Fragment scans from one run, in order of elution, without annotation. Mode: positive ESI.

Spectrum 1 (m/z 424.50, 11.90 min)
mz;Relative intensity
133.099;6
147.114;3
158.079;4
161.133;3
171.115;5
185.116;6
213.161;5
215.179;4
238.144;5
243.205;6
253.195;4
265.164;4
295.096;4
307.249;4
321.258;13
322.262;6
339.268;23
340.268;6
367.298;3
385.312;5
387.161;3
401.198;4
402.284;7
403.177;5
405.168;4
407.208;4
409.185;6
413.114;3
413.288;5
414.220;6
414.299;100
415.157;4
415.301;35
416.303;4
420.174;4
421.219;4

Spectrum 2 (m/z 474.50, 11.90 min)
mz;Relative intensity
73.047;15
112.893;19
147.064;28
207.034;21
221.083;26
225.047;18
282.054;14
295.098;15
299.139;14
341.012;85
342.017;18
414.303;21
415.299;27
429.086;45
430.095;20
430.291;20
431.088;17
445.116;100
446.126;33
447.159;20
449.118;15
451.202;16
453.199;14
455.196;15
457.269;20
460.173;17
461.247;15
462.122;16
463.236;33
464.194;22
464.216;22
467.180;21
469.199;19
470.256;29
471.203;14
471.266;14

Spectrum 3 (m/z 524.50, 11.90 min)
mz;Relative intensity
147.067;13
165.090;19
184.074;36
221.081;19
281.049;100
282.048;32
283.051;14
321.207;14
321.261;13
326.963;13
339.274;14
414.301;96
415.039;16
415.305;20
432.308;21
449.335;12
501.196;23
503.113;36
503.272;20
504.100;24
504.276;41
505.103;17
505.226;20
505.286;24
506.102;14
510.242;14
511.253;31
512.283;16
514.254;14
514.306;15
515.170;24
515.276;16
519.140;26
519.237;19
520.258;13
521.234;13

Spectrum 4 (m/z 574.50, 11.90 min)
mz;Relative intensity
177.111;29
204.086;42
221.086;31
355.260;60
367.298;27
373.278;64
385.308;39
386.316;28
414.306;65
416.324;45
432.313;41
449.348;40
454.299;46
470.269;100
471.282;49
472.288;26
549.307;34
551.190;48
552.258;30
553.230;62
555.237;26
557.266;31
557.375;27
559.482;37
560.492;31
561.294;47
561.344;75
563.298;71
564.307;44
565.338;30
567.256;30
569.301;56
570.327;26
571.297;36
572.190;40

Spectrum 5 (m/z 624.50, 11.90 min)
mz;Relative intensity
221.084;13
355.069;50
356.072;19
385.308;60
386.314;18
403.322;40
439.341;20
461.319;21
561.347;16
562.341;12
579.357;15
597.372;21
598.397;12
604.338;14
606.191;30
606.361;16
607.192;18
607.324;22
607.604;12
608.333;12
610.182;100
611.186;73
611.337;14
612.185;37
613.182;21
615.375;32
616.365;25
617.242;17
617.377;18
617.451;14
618.358;16
619.376;13
619.487;14
620.500;14
621.262;18

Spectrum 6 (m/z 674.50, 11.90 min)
mz;Relative intensity
315.100;7
317.120;6
333.145;13
341.020;6
429.091;10
461.155;11
477.292;10
479.171;9
511.205;13
529.208;16
530.199;5
547.224;9
587.211;6
629.225;18
630.228;11
647.238;10
653.335;100
654.336;38
655.333;21
656.329;11
657.244;6
657.341;8
659.380;9
660.157;11
662.276;8
664.320;8
665.266;10
665.451;6
666.344;9
667.313;5
668.065;6
668.271;7
669.212;6
669.275;6
671.342;9
672.198;7

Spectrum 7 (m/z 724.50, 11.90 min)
mz;Relative intensity
311.016;16
499.122;10
515.105;42
516.104;8
517.110;21
518.119;7
701.205;6
701.367;11
702.107;5
702.194;7
703.198;11
704.207;12
705.241;15
706.238;7
706.395;7
706.499;6
707.247;8
707.369;6
709.251;9
711.345;12
712.366;6
713.334;7
714.194;5
714.397;6
718.266;5
718.430;6
719.214;8
720.165;8
720.409;10
721.208;100
722.220;39

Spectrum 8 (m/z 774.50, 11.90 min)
mz;Relative intensity
411.205;24
709.193;24
751.188;38
751.299;48
751.412;100
751.520;40
751.635;41
752.429;24
755.385;80
756.187;34
756.379;45
757.423;43
758.224;91
758.380;26
759.221;86
759.351;42
760.204;43
760.284;39
760.418;22
760.541;40
761.193;38
763.118;25
764.098;22
764.403;25
764.740;28
765.117;54
765.353;25
766.111;25
766.279;29
767.335;54
768.218;28
768.370;25
768.507;31
769.308;26
769.375;28

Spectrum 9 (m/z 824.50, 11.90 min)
mz;Relative intensity
784.322;32
801.430;57
806.467;39
809.696;30
810.065;33
810.193;59
815.195;100
815.316;54
815.441;58
817.419;45
820.178;32
820.325;50
820.457;49
820.571;44
821.245;34
822.510;45

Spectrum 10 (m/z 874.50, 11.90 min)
mz;Relative intensity
204.089;55
274.096;100
292.110;43
644.134;40
851.141;48
851.446;55
852.139;62
852.842;59
853.404;44
855.225;66
855.356;64
855.472;90
857.125;42
858.224;44
859.483;44
859.978;64
860.363;40
860.453;62
860.848;49
862.350;44
864.426;49
865.041;62
865.236;44
865.376;66
865.870;67
866.197;71
866.532;93
869.797;40
869.950;47
871.534;66
871.949;62
872.414;62

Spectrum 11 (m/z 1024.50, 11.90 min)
mz;Relative intensity
204.087;61
274.095;51
1002.424;65
1002.605;52
1002.780;78
1003.765;91
1004.342;68
1004.506;44
1007.114;52
1008.807;60
1009.485;73
1009.561;55
1011.972;45
1014.109;52
1014.482;68
1016.818;63
1017.509;74
1018.106;52
1018.533;48
1019.557;52
1019.645;58
1020.433;55
1021.538;100

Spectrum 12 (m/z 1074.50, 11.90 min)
mz;Relative intensity
274.093;100
292.102;48
1051.949;39
1052.280;46
1053.109;42
1053.954;37
1054.800;32
1056.429;28
1056.622;31
1059.047;27
1059.283;29
1059.586;37
1061.381;31
1065.533;28
1065.679;28
1072.742;36
1072.914;33

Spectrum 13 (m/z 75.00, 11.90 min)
mz;Relative intensity
53.004;7
53.040;6
54.002;5
56.049;3
57.035;6
58.066;3
59.050;100
60.054;11
60.081;5
61.034;7
65.038;3
67.053;3
69.045;20
70.065;14

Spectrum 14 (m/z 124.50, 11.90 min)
mz;Relative intensity
55.054;9
58.031;5
58.065;54
59.049;25
59.073;8
65.038;13
66.038;5
69.071;3
70.065;4
72.081;15
73.064;11
74.062;3
77.038;5
78.041;4
79.050;5
80.050;3
84.045;4
86.097;4
91.054;5
92.052;5
93.063;7
100.109;6
103.049;6
107.079;3
109.011;6
110.072;6
114.068;8
114.091;6
117.077;5
118.054;5
118.086;100
119.091;5
120.078;7
121.030;8
121.088;4
122.094;5

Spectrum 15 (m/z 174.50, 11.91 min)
mz;Relative intensity
59.049;20
65.039;21
73.063;31
84.957;20
91.053;40
93.068;32
95.083;24
105.068;71
107.048;22
109.102;16
114.958;91
115.055;30
118.061;20
120.085;17
121.027;19
127.049;28
129.067;31
130.066;20
131.076;46
133.062;18
135.040;100
135.100;35
139.075;17
142.992;62
145.098;29
149.020;64
149.113;29
156.079;17
157.094;17
161.094;17
163.036;37
166.077;30
170.096;33
171.027;20
171.091;16
171.147;23

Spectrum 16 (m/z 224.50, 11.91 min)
mz;Relative intensity
73.066;22
77.038;28
79.054;22
81.071;14
91.054;30
93.070;21
95.086;17
115.053;18
117.069;22
119.086;18
121.102;14
129.070;23
130.074;16
131.084;18
133.102;28
140.998;16
144.077;14
145.105;14
149.023;78
157.101;17
159.065;53
165.058;18
173.089;29
175.119;14
177.054;19
177.122;18
195.107;14
199.095;17
205.158;100
206.164;22
207.165;16
211.132;19
217.104;18
219.176;34
220.183;42
222.113;24

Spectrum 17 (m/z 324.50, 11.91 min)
mz;Relative intensity
85.027;8
112.896;9
121.105;8
185.109;9
187.120;22
199.170;7
200.109;8
211.088;8
213.106;9
215.118;100
216.122;14
225.110;8
227.118;25
241.100;15
253.127;8
255.111;27
256.106;7
269.129;18
273.129;9
283.106;9
285.129;8
287.138;16
291.223;8
297.135;22
299.137;12
301.146;15
302.230;26
305.127;8
311.129;12
311.226;12
312.130;7
314.236;35
315.136;61
316.145;21
317.141;11
321.129;9

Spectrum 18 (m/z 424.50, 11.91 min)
mz;Relative intensity
81.069;5
112.893;6
121.101;5
133.098;6
135.117;6
145.101;9
149.021;8
159.112;6
161.130;6
177.118;5
185.126;6
201.160;7
213.164;5
215.184;5
221.084;7
225.162;5
243.175;5
254.191;6
255.195;6
279.210;7
313.261;6
321.259;12
322.259;7
339.267;13
401.194;6
402.283;8
403.314;5
405.322;5
407.156;5
413.206;8
413.285;9
414.300;100
415.185;7
415.301;40
416.311;6
421.249;5

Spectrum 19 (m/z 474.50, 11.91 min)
mz;Relative intensity
112.895;15
147.067;30
207.032;18
221.082;26
281.055;22
295.105;25
299.136;24
339.270;23
341.018;100
342.019;47
343.014;18
369.124;20
370.122;15
414.299;26
415.310;21
429.091;59
430.092;35
431.090;19
445.120;89
446.122;43
447.123;33
453.192;37
454.295;34
455.293;22
459.182;16
462.138;22
463.138;19
463.241;16
464.230;17
466.315;19
467.212;18
467.337;18
469.182;21
470.264;67
471.279;19
472.219;23

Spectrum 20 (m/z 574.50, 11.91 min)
mz;Relative intensity
197.081;30
204.086;35
355.261;100
357.282;73
369.137;40
373.272;46
385.309;44
416.336;48
421.248;37
432.311;30
454.289;30
470.262;96
471.264;41
482.269;34
551.235;95
553.189;41
553.254;53
557.100;33
559.272;43
560.344;43
561.273;30
561.337;84
562.355;36
563.278;71
565.229;60
565.339;43
566.247;45
569.295;40
572.331;40

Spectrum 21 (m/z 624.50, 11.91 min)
mz;Relative intensity
221.084;16
267.000;16
281.046;16
355.067;58
356.068;25
367.295;22
373.275;19
385.311;93
386.308;27
403.317;65
404.318;15
421.334;20
439.339;19
461.317;18
543.332;19
561.335;18
579.358;25
597.364;19
598.369;15
601.224;16
604.235;14
606.191;54
607.308;24
609.277;14
610.177;100
610.311;16
611.171;76
611.331;15
612.183;50
613.187;19
613.395;14
615.369;38
616.367;38
617.442;18
618.351;14
621.447;14

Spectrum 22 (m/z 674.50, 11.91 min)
mz;Relative intensity
315.091;15
317.112;13
333.139;24
334.144;9
341.016;13
355.069;11
356.070;11
429.087;13
461.158;17
477.301;8
479.165;8
511.197;14
529.209;20
530.205;11
547.210;19
569.191;9
629.216;26
630.244;9
647.240;15
653.328;100
654.332;36
655.320;32
656.402;16
657.321;10
660.163;18
662.227;9
663.278;11
665.248;30
666.238;13
666.361;11
668.266;15
668.359;10
669.391;10
670.399;10
671.226;12
672.247;12

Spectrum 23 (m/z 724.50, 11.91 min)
mz;Relative intensity
245.077;7
311.021;16
499.126;18
515.109;53
516.104;8
517.113;19
518.121;8
644.170;8
669.208;9
681.418;8
683.222;10
691.270;9
691.359;9
701.212;8
701.371;12
702.177;8
703.190;11
704.346;15
705.248;33
705.323;8
706.240;8
711.283;12
711.389;8
713.342;9
714.307;8
714.450;8
715.257;10
715.372;10
717.240;18
718.329;8
720.954;8
721.214;100
722.219;34

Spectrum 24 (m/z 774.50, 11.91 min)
mz;Relative intensity
691.289;40
750.945;30
751.197;73
751.413;36
751.518;33
751.644;59
751.856;30
752.288;33
753.075;27
753.755;27
755.401;100
756.385;100
756.529;36
757.405;32
758.203;30
758.251;30
758.413;43
758.526;35
759.218;50
759.880;27
760.198;79
761.215;55
761.410;30
763.473;30
764.125;58
764.517;36
765.468;41
766.397;27
767.160;38
767.419;32
768.480;30
769.370;52
769.521;59
769.764;29
770.486;26
770.907;32

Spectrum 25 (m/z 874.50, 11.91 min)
mz;Relative intensity
204.087;47
274.092;95
292.103;56
714.389;36
837.270;39
839.495;65
850.600;40
850.823;88
851.310;48
852.441;75
853.695;44
853.927;44
855.565;79
855.834;75
856.538;61
857.289;44
858.434;83
859.995;55
860.213;49
860.446;46
861.433;62
861.514;78
863.307;44
863.422;49
864.691;44
866.344;51
866.560;100
867.333;97
867.439;67
867.616;40
872.270;40
872.455;42

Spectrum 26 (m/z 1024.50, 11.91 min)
mz;Relative intensity
274.091;54
657.252;41
986.378;38
997.497;39
997.625;44
1001.316;68
1001.618;49
1002.342;44
1002.576;53
1003.513;49
1005.470;49
1005.685;39
1006.030;100
1006.469;49
1007.069;49
1007.562;73
1008.163;39
1009.518;68
1011.038;44
1011.879;49
1011.956;49
1012.496;61
1013.667;78
1014.064;49
1014.454;56
1014.779;39
1015.458;69
1017.444;39
1018.639;44
1019.236;68
1021.381;44
1022.054;47

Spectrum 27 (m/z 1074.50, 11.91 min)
mz;Relative intensity
204.085;30
274.090;100
292.104;43
1052.407;29
1052.727;25
1052.811;28
1053.480;30
1053.937;28
1054.359;29
1056.849;28
1056.953;30
1057.173;25
1057.616;25
1061.518;26
1062.560;27
1064.504;27
1069.560;26
1072.568;29
1072.754;34
1072.914;36

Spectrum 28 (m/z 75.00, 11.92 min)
mz;Relative intensity
51.022;6
53.004;11
53.039;14
55.053;6
56.049;3
57.058;4
58.026;7
59.050;100
60.052;12
61.029;15
67.054;10
69.045;16
70.066;6
72.078;6

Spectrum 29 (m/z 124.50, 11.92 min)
mz;Relative intensity
55.053;4
57.034;3
58.064;39
59.048;28
59.071;17
60.050;4
65.037;11
67.051;4
70.066;4
72.079;14
73.064;13
77.037;7
78.037;5
79.053;5
80.053;5
81.071;3
83.083;5
84.041;3
84.957;6
89.059;5
91.052;4
93.031;5
93.053;9
95.040;5
104.056;9
109.012;11
109.096;3
114.064;5
114.092;8
116.066;3
117.063;3
118.084;100
119.086;8
120.081;10
121.028;23
122.095;13

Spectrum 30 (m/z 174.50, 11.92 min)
mz;Relative intensity
67.056;20
77.039;24
79.054;16
84.960;29
91.055;22
93.067;24
95.084;16
96.952;16
103.046;36
105.072;16
107.050;15
111.046;15
112.899;17
114.963;77
115.052;15
117.070;24
128.061;18
131.088;21
133.065;24
133.101;17
135.046;64
135.122;17
141.087;15
142.994;60
149.024;100
151.101;14
152.066;16
158.099;19
162.109;34
163.039;33
163.081;24
166.085;15
170.097;41
171.106;17
171.145;28
172.105;20

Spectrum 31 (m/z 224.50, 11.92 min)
mz;Relative intensity
73.065;19
77.039;15
93.069;21
129.068;24
131.097;22
133.099;15
145.102;16
147.115;19
149.022;93
158.027;19
159.065;39
165.054;28
169.098;23
173.081;36
177.058;28
177.127;15
183.112;17
193.119;21
203.061;20
203.147;15
204.168;16
205.159;100
206.163;23
207.164;35
208.173;15
210.123;19
213.150;16
214.090;28
214.181;15
215.138;15
217.106;34
217.163;20
219.174;28
220.184;28
221.191;16
222.114;32

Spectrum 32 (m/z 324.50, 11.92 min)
mz;Relative intensity
85.027;22
112.893;14
181.103;12
187.121;10
189.097;10
199.167;12
212.094;18
214.110;14
215.116;100
216.120;18
227.116;19
241.094;17
241.133;12
255.113;36
269.130;22
270.128;14
271.107;11
273.128;11
277.181;12
283.110;24
285.127;12
286.123;11
287.135;27
297.123;19
299.138;18
301.142;23
302.159;18
302.231;20
310.094;13
311.124;38
312.122;10
314.235;48
315.132;96
315.245;14
316.134;15
318.120;11

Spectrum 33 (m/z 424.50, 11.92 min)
mz;Relative intensity
112.895;5
133.099;5
147.115;8
149.025;6
158.082;5
159.120;5
175.151;4
177.123;5
185.119;5
199.142;6
201.166;5
215.178;5
221.089;5
225.170;4
255.208;7
321.260;13
339.266;24
340.278;5
341.020;5
371.252;5
385.311;8
389.265;4
401.191;7
402.286;5
406.081;4
407.174;5
408.116;4
409.199;9
413.112;6
413.217;4
413.267;6
414.302;100
415.165;6
415.308;41
416.305;5
421.272;5

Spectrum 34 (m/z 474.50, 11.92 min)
mz;Relative intensity
147.066;23
221.082;25
295.105;21
299.145;19
341.022;100
342.025;38
343.017;34
369.122;26
414.305;29
415.308;20
429.092;65
430.095;42
430.294;19
431.091;35
445.120;84
446.128;42
447.123;29
448.134;18
451.193;22
453.197;18
454.296;51
455.156;19
455.227;26
457.184;20
459.211;24
460.181;19
462.139;37
463.250;26
464.251;22
465.229;17
465.342;17
469.183;24
469.311;17
470.274;73
471.272;37
472.273;18

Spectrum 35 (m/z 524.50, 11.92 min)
mz;Relative intensity
112.894;16
147.065;24
165.090;32
184.076;31
221.087;21
281.052;100
282.053;35
283.050;22
299.061;14
303.198;11
321.203;37
326.967;22
339.273;13
341.025;23
414.305;94
415.043;15
415.308;20
416.035;14
461.257;11
502.246;12
503.115;31
504.110;18
504.271;45
505.108;13
505.271;16
506.198;13
507.180;22
507.266;13
513.213;11
514.261;26
515.170;37
516.248;19
519.139;29
519.227;17
520.148;20
521.141;18

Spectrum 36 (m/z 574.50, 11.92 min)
mz;Relative intensity
197.082;42
204.088;47
355.260;73
357.279;61
358.285;43
373.282;49
385.310;73
470.273;100
471.268;60
544.338;44
551.204;62
551.310;53
552.200;48
553.216;39
553.280;40
553.483;44
555.278;81
557.289;45
558.282;41
559.185;52
559.471;55
560.351;48
561.284;47
561.349;35
562.362;50
562.493;35
563.256;35
563.314;56
564.311;83
565.181;40
565.297;56
567.268;40
569.310;42
571.252;47

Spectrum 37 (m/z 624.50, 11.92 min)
mz;Relative intensity
281.050;15
355.066;48
356.069;18
357.067;12
385.309;43
386.312;19
403.317;35
404.321;12
414.306;13
421.329;14
439.344;16
462.323;11
597.360;14
601.162;11
605.322;15
606.181;24
606.322;13
607.218;11
607.319;20
608.324;12
609.330;12
610.186;100
611.180;36
611.331;13
612.189;37
613.180;14
613.404;24
615.377;29
615.443;12
616.369;18
617.254;11
617.341;11
618.353;15
619.482;20

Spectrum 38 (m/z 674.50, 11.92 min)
mz;Relative intensity
315.097;7
317.111;8
333.135;11
429.086;8
461.157;23
477.291;12
479.166;7
511.202;11
529.200;15
547.221;8
605.226;7
629.227;12
630.224;7
647.238;10
649.235;7
650.323;11
651.221;9
653.329;100
654.326;48
655.329;18
656.363;9
657.333;10
658.359;7
659.281;7
660.157;19
661.184;7
662.167;7
663.287;10
665.260;6
665.324;8
667.349;11
668.169;7
668.266;11
668.341;6
669.307;9
670.363;7

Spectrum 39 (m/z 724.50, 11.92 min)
mz;Relative intensity
311.016;15
499.130;14
515.110;52
516.107;11
517.120;16
690.296;9
701.198;17
701.368;10
702.090;14
703.199;10
704.372;16
705.237;12
706.374;9
707.371;12
708.297;14
709.260;10
710.251;9
711.290;12
711.359;18
712.343;19
713.289;14
715.273;10
717.348;13
718.092;9
718.243;20
719.226;16
720.607;9
721.217;100
721.337;10
722.216;54

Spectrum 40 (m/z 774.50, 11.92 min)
mz;Relative intensity
281.053;20
495.409;41
541.334;28
713.371;32
751.196;25
751.293;100
751.419;71
751.522;46
751.630;26
751.743;22
754.623;22
755.403;40
755.859;29
755.981;44
756.195;37
756.407;49
757.247;22
757.441;26
758.224;84
758.413;38
759.225;67
759.410;29
760.221;46
760.388;47
761.232;36
762.085;29
762.201;33
764.060;33
764.186;31
764.963;22
765.094;40
768.364;22
772.270;31

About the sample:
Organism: Homo sapiens
Acquired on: TripleTOF 5600+
Clinical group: NASH with hepatocellular carcinoma
Material: serum
Method: SWATH positive mode
Title: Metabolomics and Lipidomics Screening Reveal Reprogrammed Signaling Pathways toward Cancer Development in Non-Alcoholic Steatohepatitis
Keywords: NASH, HCC, Cancer, Metabolomics
